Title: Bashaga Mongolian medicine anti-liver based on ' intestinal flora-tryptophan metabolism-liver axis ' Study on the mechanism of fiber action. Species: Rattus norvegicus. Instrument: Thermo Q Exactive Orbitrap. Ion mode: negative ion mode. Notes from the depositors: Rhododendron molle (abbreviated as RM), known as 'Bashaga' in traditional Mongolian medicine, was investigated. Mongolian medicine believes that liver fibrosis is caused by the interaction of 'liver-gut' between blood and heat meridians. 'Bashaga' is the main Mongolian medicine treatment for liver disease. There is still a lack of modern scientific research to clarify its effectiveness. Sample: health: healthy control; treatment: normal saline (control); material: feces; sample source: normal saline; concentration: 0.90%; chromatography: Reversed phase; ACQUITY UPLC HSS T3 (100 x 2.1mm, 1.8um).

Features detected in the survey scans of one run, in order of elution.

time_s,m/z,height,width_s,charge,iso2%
626,182.006,2.1e4,24,-,-
626,322.976,1.9e4,26,-,-
629,201.858,2.0e5,36,-,-
629,150.889,2.0e5,19,-,-
629,254.989,1.0e5,30,-,-
629,410.861,2.1e4,36,-,-
631,118.898,1.2e5,28,-,-
631,435.348,6.5e4,13,-,-
631,120.895,6.5e4,11,-,-
631,136.898,6.3e4,32,-,-
631,116.893,5.4e4,32,-,-
633,781.305,4.4e5,7,1,-
633,424.156,4.4e5,9,-,-
633,539.335,4.2e5,7,-,-
633,589.447,3.8e5,34,1,-
633,384.936,3.5e5,7,-,-
633,408.161,3.4e5,15,1,-
633,264.945,2.8e5,11,-,-
633,452.923,2.8e5,7,-,-
633,517.263,2.2e5,13,-,-
633,520.910,2.2e5,7,-,-
633,328.052,2.0e5,11,-,-
633,356.047,2.0e5,11,-,-
633,396.891,1.8e5,9,-,-
633,498.298,1.7e5,9,-,-
633,178.842,1.6e5,24,-,-
633,160.935,1.5e5,21,-,-
633,507.315,1.5e5,21,-,-
633,263.985,1.5e5,19,-,-
633,237.061,1.4e5,26,-,-
633,136.025,1.4e5,9,-,-
633,235.926,1.1e5,11,-,-
633,214.859,1.1e5,36,-,-
633,401.925,1.1e5,24,-,-
633,421.942,1.0e5,17,-,-
633,462.142,1.0e5,7,-,-
633,219.946,9.7e4,19,-,-
633,331.973,8.7e4,13,-,-
633,587.431,8.1e4,26,-,-
633,331.025,7.8e4,13,-,-
633,260.916,7.4e4,21,-,-
633,611.428,6.0e4,24,-,-
633,215.845,4.8e4,15,-,-
633,438.931,4.5e4,17,-,-
633,537.901,4.4e4,13,-,-
633,603.426,3.1e4,24,-,-
633,471.348,2.8e4,15,-,-
633,159.938,2.8e4,15,-,-
635,195.997,4.7e5,21,-,-
635,442.071,4.6e5,9,-,-
635,181.071,3.7e5,21,-,-
635,285.967,3.4e5,11,-,-
635,194.905,3.2e5,11,-,-
635,497.294,3.0e5,11,-,-
635,414.127,3.0e5,9,-,-
635,353.954,3.0e5,11,-,-
635,180.972,2.9e5,11,-,-
635,301.033,2.9e5,11,-,-
635,469.257,2.7e5,26,1,-
635,378.151,2.1e5,9,-,-
635,209.066,2.0e5,19,-,-
635,115.915,2.0e5,36,-,-
635,329.028,1.9e5,13,-,-
635,176.842,1.8e5,19,-,-
635,466.166,1.8e5,9,-,-
635,265.951,1.8e5,56,-,-
635,479.083,1.7e5,13,-,-
635,705.531,1.6e5,11,1,-
635,333.938,1.6e5,55,-,-
635,609.473,1.5e5,11,-,-
635,613.444,1.4e5,9,-,-
635,427.163,1.4e5,9,-,-
635,328.904,1.4e5,11,-,-
635,523.306,1.2e5,11,-,-
635,346.997,1.2e5,15,-,-
635,303.031,9.7e4,9,-,-
635,137.009,8.2e4,13,-,-
635,273.038,5.3e4,13,-,-
635,265.148,4.9e4,15,-,-
635,216.944,4.6e4,17,-,-
635,306.919,4.3e4,24,-,-
635,265.057,4.3e4,30,-,-
635,343.926,3.7e4,15,-,-
635,100.924,3.2e4,58,-,-
637,180.839,1.0e5,13,-,-
637,543.332,8.9e4,15,-,-
637,483.110,7.9e4,11,-,-
637,153.004,2.5e4,19,-,-
639,575.268,1.9e5,11,-,-
639,547.071,1.6e5,17,1,-
639,473.364,9.1e4,15,-,-
639,469.913,6.4e4,19,-,-
639,178.839,5.9e4,43,-,-
639,117.018,4.9e4,36,-,-
641,149.993,3.6e5,54,-,-
641,505.375,3.1e5,6,-,-
641,354.301,1.4e5,6,-,-
641,610.476,4.8e4,19,-,-
641,142.040,1.8e4,17,-,-
644,202.906,1.3e5,88,-,-
644,257.846,9.3e4,21,-,-
644,378.754,4.4e4,13,-,-
644,202.882,4.1e4,19,-,-
644,251.092,4.0e4,26,-,-
644,412.290,4.0e4,11,-,-
644,211.914,3.9e4,11,-,-
644,239.129,3.5e4,11,-,-
644,129.935,3.5e4,11,-,-
644,146.024,1.9e4,13,-,-
646,417.338,2.2e5,13,-,-
646,461.364,1.2e5,9,-,-
646,491.284,9.9e4,15,1,-
646,306.823,8.3e4,19,-,-
646,339.200,6.1e4,13,-,-
646,338.761,5.3e4,21,-,-
646,614.448,4.9e4,30,-,-
646,341.824,4.2e4,24,-,-
646,692.391,2.1e4,13,-,-
646,482.929,2.0e4,21,-,-
646,224.908,1.9e4,15,-,-
648,566.355,3.2e5,13,1,-
648,267.928,1.8e5,43,-,-
648,539.336,9.6e4,11,-,-
648,359.863,6.9e4,32,-,-
648,340.900,6.2e4,11,-,-
648,486.903,5.3e4,13,-,-
648,130.040,4.9e4,19,-,-
648,173.925,4.8e4,23,-,-
648,131.070,2.1e4,28,-,-
648,257.819,1.7e4,19,-,-
650,455.211,2.3e5,6,-,-
650,367.158,9.2e4,11,-,-
650,676.440,6.1e4,11,-,-
650,229.916,5.3e4,11,-,-
650,654.458,5.0e4,13,-,-
650,198.933,3.8e4,13,-,-
650,236.949,3.5e4,13,-,-
652,313.239,2.7e5,11,-,-
652,233.154,1.3e5,38,-,-
652,191.107,6.3e4,21,-,-
652,426.801,5.6e4,36,-,-
652,282.847,4.1e4,15,-,-
652,698.422,3.6e4,28,-,-
652,367.907,2.1e4,11,-,-
652,182.006,2.1e4,11,-,-
654,367.264,1.4e5,9,-,-
654,125.928,1.2e5,36,-,-
654,271.979,7.2e4,39,-,-
654,204.924,6.2e4,30,-,-
654,325.275,5.4e4,9,-,-
654,339.966,4.0e4,30,-,-
654,455.922,3.9e4,28,-,-
656,284.841,3.3e5,49,1,-
656,323.813,1.4e5,26,-,-
656,116.923,1.3e5,47,-,-
656,324.254,1.1e5,9,-,-
656,238.835,7.3e4,26,-,-
656,348.963,4.9e4,32,-,-
656,220.846,4.0e4,28,-,-
656,297.888,3.8e4,11,-,-
656,391.801,3.5e4,32,-,-
656,348.886,2.1e4,15,-,-
656,326.187,1.7e4,15,-,-
659,223.840,1.0e5,26,-,-
659,295.923,1.0e5,28,-,-
659,463.343,7.2e4,19,-,-
659,212.910,7.0e4,30,-,-
659,493.769,5.8e4,28,-,-
659,308.866,3.5e4,19,-,-
659,291.876,3.4e4,23,-,-
659,224.803,1.8e4,17,-,-
661,429.820,4.6e4,26,-,-
663,350.928,1.3e5,45,-,-
663,380.317,1.0e5,15,-,-
663,282.941,6.9e4,53,-,-
663,266.985,6.1e4,19,-,-
663,352.906,6.1e4,30,-,-
663,762.532,5.2e4,19,-,-
663,255.922,4.9e4,13,-,-
663,382.866,4.8e4,30,-,-
663,231.905,2.5e4,21,-,-
665,150.888,4.8e5,10,-,-
665,464.136,4.6e5,8,1,-
665,194.905,2.9e5,8,-,-
665,120.895,2.7e5,8,-,-
665,119.946,2.6e5,73,-,-
665,134.889,2.5e5,15,-,-
665,490.152,2.4e5,11,-,-
665,134.888,2.2e5,8,-,-
665,321.044,2.0e5,11,-,-
665,137.023,2.0e5,49,-,-
665,116.924,2.0e5,15,-,-
665,152.886,1.8e5,8,-,-
665,279.009,1.8e5,13,-,-
665,483.242,1.7e5,10,-,-
665,363.987,1.6e5,15,-,-
665,221.081,1.5e5,49,-,-
665,134.899,1.4e5,10,-,-
665,218.824,1.4e5,53,-,-
665,370.944,1.3e5,45,-,-
